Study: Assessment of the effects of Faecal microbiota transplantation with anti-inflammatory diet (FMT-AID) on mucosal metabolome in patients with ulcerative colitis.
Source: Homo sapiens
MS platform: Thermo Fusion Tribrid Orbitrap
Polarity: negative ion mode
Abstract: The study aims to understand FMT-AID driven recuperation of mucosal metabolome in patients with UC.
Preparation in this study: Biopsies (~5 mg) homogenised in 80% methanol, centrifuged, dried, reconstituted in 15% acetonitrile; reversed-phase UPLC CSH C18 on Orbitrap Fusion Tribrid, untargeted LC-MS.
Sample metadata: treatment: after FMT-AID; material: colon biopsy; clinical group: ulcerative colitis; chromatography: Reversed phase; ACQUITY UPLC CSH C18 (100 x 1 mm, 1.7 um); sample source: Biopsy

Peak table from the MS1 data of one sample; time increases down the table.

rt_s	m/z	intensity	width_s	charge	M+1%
546	232.000	6.9e3	36	-	-
548	169.087	8.8e4	14	-	-
548	456.243	5.8e4	7	-	-
548	203.129	2.5e4	16	-	-
548	235.098	2.4e4	11	-	-
548	642.308	2.3e4	11	-	-
548	475.198	2.1e4	7	-	-
548	237.112	1.5e4	12	-	-
548	287.612	1.5e4	78	-	-
548	387.239	1.2e4	7	-	-
548	273.171	1.2e4	21	-	-
548	224.057	1.0e4	7	-	-
548	145.942	9.7e3	69	-	-
548	240.088	7.8e3	23	-	-
550	325.166	5.5e4	12	-	-
550	328.904	3.4e4	55	-	-
550	289.070	3.0e4	9	-	-
550	185.118	2.3e4	34	-	-
550	405.205	2.2e4	16	-	-
550	267.088	2.1e4	11	-	-
550	255.073	1.6e4	11	-	-
550	307.028	9.1e3	25	-	-
550	311.935	8.8e3	46	-	-
550	267.124	7.5e3	16	-	-
552	431.171	8.2e4	7	-	-
552	331.192	7.9e4	11	1	19
552	91.005	7.4e4	52	-	-
552	237.114	5.6e4	7	-	-
552	371.244	5.3e4	12	-	-
552	412.198	4.8e4	7	1	22
552	241.145	4.7e4	12	-	-
552	449.127	4.7e4	9	-	-
552	625.262	4.3e4	9	-	-
552	225.150	4.0e4	7	-	-
552	383.208	3.8e4	11	-	-
552	485.177	3.6e4	7	-	-
552	446.203	3.5e4	7	-	-
552	291.160	3.1e4	7	-	-
552	293.180	2.9e4	36	-	-
552	211.134	2.9e4	14	-	-
552	353.197	2.8e4	7	-	-
552	375.275	2.2e4	37	-	-
552	387.176	2.0e4	7	-	-
552	261.150	1.4e4	11	-	-
552	391.213	1.2e4	21	-	-
552	386.182	1.2e4	7	-	-
552	436.284	8.2e3	18	-	-
553	415.270	3.8e4	7	-	-
553	294.171	3.3e4	7	-	-
553	217.145	2.1e4	7	-	-
553	199.134	2.1e4	12	-	-
553	297.171	1.9e4	14	-	-
553	257.176	1.4e4	12	-	-
553	528.310	1.1e4	11	-	-
555	289.106	8.2e4	7	-	-
555	227.129	7.5e4	11	-	-
555	357.093	6.3e4	7	-	-
555	357.062	4.3e4	7	-	-
555	411.239	3.3e4	11	-	-
555	297.135	3.2e4	14	-	-
555	267.160	3.2e4	9	-	-
555	335.102	3.0e4	7	-	-
555	185.038	2.3e4	103	-	-
555	259.155	1.6e4	32	-	-
555	153.019	1.4e4	357	-	-
555	224.062	1.3e4	62	-	-
555	309.153	9.1e3	18	-	-
555	423.252	9.1e3	18	-	-
557	449.218	7.0e4	7	-	-
557	431.229	6.6e4	7	-	-
557	462.299	4.4e4	30	1	27
557	437.216	4.3e4	9	-	-
557	379.156	2.7e4	23	-	-
557	484.733	2.6e4	16	-	-
557	221.118	2.0e4	18	-	-
557	279.124	2.0e4	7	-	-
557	271.155	1.9e4	12	-	-
557	327.218	1.7e4	25	-	-
557	188.952	1.6e4	11	-	-
557	301.166	1.4e4	12	-	-
557	299.187	1.0e4	16	-	-
557	302.634	1.0e4	11	-	-
557	367.159	9.6e3	34	-	-
557	299.259	9.1e3	37	-	-
557	409.236	9.0e3	27	-	-
557	498.290	8.9e3	27	-	-
557	269.212	8.6e3	52	-	-
557	289.148	8.6e3	23	-	-
557	100.935	8.2e3	14	-	-
557	375.230	7.7e3	12	-	-
559	393.228	6.6e4	16	1	28
559	272.187	6.1e4	7	-	-
559	209.155	3.5e4	5	-	-
559	279.160	3.1e4	5	-	-
559	383.244	2.3e4	11	-	-
559	130.929	1.3e4	64	-	-
559	323.169	1.1e4	16	-	-
559	805.580	9.3e3	9	-	-
560	239.093	8.9e4	7	-	-
560	177.092	4.0e4	11	-	-
